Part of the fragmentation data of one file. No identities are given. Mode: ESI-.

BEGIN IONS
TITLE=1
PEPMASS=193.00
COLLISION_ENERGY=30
134.0370 100
149.0610 8
178.0270 8
END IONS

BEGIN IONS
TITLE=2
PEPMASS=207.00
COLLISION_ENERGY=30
118.9930 1
162.9830 100
163.8460 1
163.9860 4
END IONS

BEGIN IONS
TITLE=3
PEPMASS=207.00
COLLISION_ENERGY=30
118.9930 2
145.9310 4
162.9830 100
163.8470 2
163.9860 2
END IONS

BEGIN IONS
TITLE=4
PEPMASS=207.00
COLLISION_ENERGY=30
141.0210 20
155.0370 14
161.0830 19
166.0160 14
167.0360 23
179.0240 14
179.0360 22
180.0190 15
180.0310 100
180.0440 22
180.0560 23
181.0390 15
181.0520 35
END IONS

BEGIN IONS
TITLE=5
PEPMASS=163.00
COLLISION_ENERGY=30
118.9040 100
END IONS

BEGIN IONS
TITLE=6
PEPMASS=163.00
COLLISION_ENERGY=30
119.0500 100
END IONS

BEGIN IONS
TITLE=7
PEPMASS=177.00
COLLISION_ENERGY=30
117.0350 7
119.0500 2
145.0290 100
END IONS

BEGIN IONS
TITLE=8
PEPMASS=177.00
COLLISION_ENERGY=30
117.0350 6
119.0500 2
145.0290 100
END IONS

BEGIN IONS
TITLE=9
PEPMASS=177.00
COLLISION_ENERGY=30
82.0410 29
106.0410 18
118.0410 25
124.0520 5
133.0400 5
133.0520 6
134.0720 17
135.0560 100
135.0670 19
136.0510 19
149.0470 10
149.0830 9
150.0670 47
160.0520 28
END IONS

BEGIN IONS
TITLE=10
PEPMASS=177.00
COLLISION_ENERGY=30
117.0350 6
119.0500 2
145.0290 100
END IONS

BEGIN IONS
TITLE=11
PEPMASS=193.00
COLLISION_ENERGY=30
134.0370 36
149.0610 100
178.0270 62
END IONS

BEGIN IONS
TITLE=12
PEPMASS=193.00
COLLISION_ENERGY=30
134.0370 100
149.0610 62
178.0270 31
END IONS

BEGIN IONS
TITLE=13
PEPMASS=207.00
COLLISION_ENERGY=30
118.9930 1
162.9830 100
163.9860 3
END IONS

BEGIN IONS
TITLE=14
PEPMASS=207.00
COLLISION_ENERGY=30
118.9930 2
127.8700 3
145.9310 4
162.9830 100
163.8470 3
163.9860 3
END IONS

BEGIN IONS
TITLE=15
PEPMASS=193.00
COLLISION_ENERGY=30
134.0370 100
149.0600 9
178.0270 9
END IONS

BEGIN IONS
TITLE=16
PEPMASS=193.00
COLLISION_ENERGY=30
78.9590 5
98.0020 3
100.8910 3
101.0530 3
102.9340 9
118.1120 2
136.0890 30
145.9510 3
146.9230 29
148.9420 7
149.0600 3
164.0840 32
178.0500 4
179.0580 100
END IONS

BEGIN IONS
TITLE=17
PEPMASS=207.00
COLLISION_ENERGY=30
118.9930 1
162.9830 100
163.9860 2
189.0400 1
END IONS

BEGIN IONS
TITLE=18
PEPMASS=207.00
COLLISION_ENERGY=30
145.9310 6
162.9830 100
163.9280 2
163.9860 3
END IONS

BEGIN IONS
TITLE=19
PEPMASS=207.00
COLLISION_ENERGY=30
90.0100 11
141.0210 18
147.0680 11
155.0360 26
161.0830 18
167.0360 20
179.0360 18
180.0310 100
180.0450 22
180.0560 24
181.0270 14
181.0390 14
181.0520 48
END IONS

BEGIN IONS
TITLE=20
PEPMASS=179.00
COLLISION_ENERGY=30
134.9880 3
135.0450 100
END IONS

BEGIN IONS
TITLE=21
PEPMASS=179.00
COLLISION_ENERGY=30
134.9880 5
135.0450 100
136.0490 1
END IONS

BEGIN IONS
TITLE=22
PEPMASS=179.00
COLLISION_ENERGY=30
107.0500 1
134.0370 1
134.9880 10
135.0450 100
136.0480 2
END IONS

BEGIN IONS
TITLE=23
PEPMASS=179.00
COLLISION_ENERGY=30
68.0670 1
95.0890 1
131.1030 1
133.9040 1
134.9590 7
134.9880 100
135.9910 2
143.1400 1
150.9540 12
176.1830 1
END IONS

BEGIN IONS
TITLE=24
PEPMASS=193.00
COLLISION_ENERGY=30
134.0370 39
149.0610 100
178.0270 66
END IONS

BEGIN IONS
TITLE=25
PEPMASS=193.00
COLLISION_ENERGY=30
134.0370 100
149.0610 63
178.0270 31
END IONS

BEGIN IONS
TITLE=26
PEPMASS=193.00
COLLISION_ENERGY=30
133.0290 12
134.0370 77
146.9230 1
149.0610 5
161.0240 100
178.0270 30
END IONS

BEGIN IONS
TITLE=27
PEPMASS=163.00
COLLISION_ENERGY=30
118.9040 100
END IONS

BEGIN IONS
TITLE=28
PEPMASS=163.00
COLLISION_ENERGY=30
119.0500 100
END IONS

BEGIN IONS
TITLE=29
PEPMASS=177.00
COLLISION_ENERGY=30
117.0350 12
118.0420 47
145.0290 100
162.0320 35
END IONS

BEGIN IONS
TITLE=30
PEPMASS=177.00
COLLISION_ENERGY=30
82.0410 26
106.0410 13
118.0410 21
133.0400 9
133.0520 7
134.0360 11
134.0720 15
135.0560 100
135.0680 23
136.0520 18
149.0470 17
149.0830 9
150.0670 42
160.0520 17
END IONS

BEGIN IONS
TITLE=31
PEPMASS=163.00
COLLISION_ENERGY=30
119.0500 100
END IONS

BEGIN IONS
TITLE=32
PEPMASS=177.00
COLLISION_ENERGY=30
132.9720 100
END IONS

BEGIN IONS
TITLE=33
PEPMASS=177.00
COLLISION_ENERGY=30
68.0140 8
82.0410 28
106.0410 19
118.0410 18
133.0410 8
134.0350 8
134.0720 19
135.0560 100
135.0670 23
136.0520 24
149.0460 11
150.0670 69
160.0520 22
END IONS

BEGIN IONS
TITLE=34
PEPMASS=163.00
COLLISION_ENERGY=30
119.0500 100
END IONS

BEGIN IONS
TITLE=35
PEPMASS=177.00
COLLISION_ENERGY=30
68.0150 10
82.0410 32
106.0410 20
118.0410 20
133.0410 7
134.0360 8
134.0720 24
135.0560 100
135.0680 17
136.0520 17
149.0470 13
149.0830 8
150.0670 54
160.0520 19
END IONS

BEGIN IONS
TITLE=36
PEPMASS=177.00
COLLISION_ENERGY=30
51.0960 100
END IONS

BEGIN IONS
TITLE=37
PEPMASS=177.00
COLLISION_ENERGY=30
50.0570 100
END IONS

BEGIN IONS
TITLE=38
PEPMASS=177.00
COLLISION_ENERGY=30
52.5450 100
END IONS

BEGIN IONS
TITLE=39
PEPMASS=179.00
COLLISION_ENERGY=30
135.0450 100
END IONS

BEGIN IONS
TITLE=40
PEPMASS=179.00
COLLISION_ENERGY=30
135.0450 100
END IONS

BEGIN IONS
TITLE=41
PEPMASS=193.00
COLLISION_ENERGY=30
146.9230 100
END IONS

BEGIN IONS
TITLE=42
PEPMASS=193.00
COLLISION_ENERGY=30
50.9790 100
END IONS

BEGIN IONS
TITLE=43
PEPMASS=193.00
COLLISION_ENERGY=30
134.0370 37
149.0610 100
178.0270 62
END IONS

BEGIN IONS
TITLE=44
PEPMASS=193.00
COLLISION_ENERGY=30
134.0370 100
149.0610 63
178.0270 33
END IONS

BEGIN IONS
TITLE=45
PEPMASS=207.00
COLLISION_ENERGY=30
109.0290 8
145.9310 4
150.0320 12
162.9830 11
163.8470 3
163.9290 2
179.1070 100
189.0920 1
191.0710 2
192.0790 10
END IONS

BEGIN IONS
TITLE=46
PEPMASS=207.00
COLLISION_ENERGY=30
145.9300 5
162.9830 100
163.8460 2
163.9860 4
END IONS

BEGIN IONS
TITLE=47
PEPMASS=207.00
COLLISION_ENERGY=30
90.0100 18
141.0200 36
147.0670 16
155.0360 21
161.0820 22
163.9280 18
179.0350 19
180.0310 100
180.0560 23
181.0390 17
181.0520 46
END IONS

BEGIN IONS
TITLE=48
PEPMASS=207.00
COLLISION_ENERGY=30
141.0200 18
147.0680 16
155.0360 18
161.0830 21
167.0360 16
179.0360 24
180.0190 13
180.0310 100
180.0440 19
180.0560 26
181.0270 18
181.0390 14
181.0520 51
END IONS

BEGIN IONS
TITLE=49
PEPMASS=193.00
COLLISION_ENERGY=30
134.0370 100
149.0610 8
178.0270 8
END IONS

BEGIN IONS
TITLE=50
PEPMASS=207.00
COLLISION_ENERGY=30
109.0290 8
122.0370 2
127.8700 1
145.9310 3
150.0320 11
151.0400 2
162.9830 12
163.1120 2
163.8470 2
163.9290 3
179.1070 100
191.0710 2
192.0790 11
193.0830 1
END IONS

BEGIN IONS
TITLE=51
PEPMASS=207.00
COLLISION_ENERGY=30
118.9930 2
145.9310 4
162.9830 100
163.8460 2
163.9860 2
END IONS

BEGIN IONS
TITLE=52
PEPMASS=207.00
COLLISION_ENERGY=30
90.0100 12
141.0200 23
153.0200 15
161.0830 19
167.0360 16
168.0310 13
179.0230 13
179.0360 15
180.0310 100
180.0440 30
180.0570 33
181.0510 50
END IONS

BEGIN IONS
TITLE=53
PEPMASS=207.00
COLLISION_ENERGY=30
141.0210 26
161.0830 21
167.0350 17
179.0360 15
180.0310 100
180.0560 24
181.0260 16
181.0510 40
END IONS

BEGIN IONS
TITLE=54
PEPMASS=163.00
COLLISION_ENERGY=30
119.0500 100
END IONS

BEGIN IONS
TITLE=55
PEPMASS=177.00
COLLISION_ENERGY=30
82.0410 38
106.0410 25
118.0410 24
124.0510 11
134.0720 16
135.0570 100
135.0670 14
136.0510 16
149.0830 14
150.0670 59
160.0520 21
END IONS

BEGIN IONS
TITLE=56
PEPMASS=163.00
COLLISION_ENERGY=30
118.9040 100
END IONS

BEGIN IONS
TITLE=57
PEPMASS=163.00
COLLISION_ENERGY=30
119.0500 100
END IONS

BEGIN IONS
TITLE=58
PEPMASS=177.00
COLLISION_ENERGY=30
117.0350 7
119.0500 2
145.0290 100
146.0320 2
END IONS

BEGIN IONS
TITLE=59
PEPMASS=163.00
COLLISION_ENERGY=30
118.9040 100
END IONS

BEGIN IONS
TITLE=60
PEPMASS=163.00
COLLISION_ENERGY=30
119.0500 100
END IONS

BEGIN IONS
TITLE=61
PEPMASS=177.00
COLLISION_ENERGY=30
82.0410 16
106.0410 15
118.0410 24
134.0720 22
135.0560 100
135.0670 16
150.0670 63
160.0510 20
END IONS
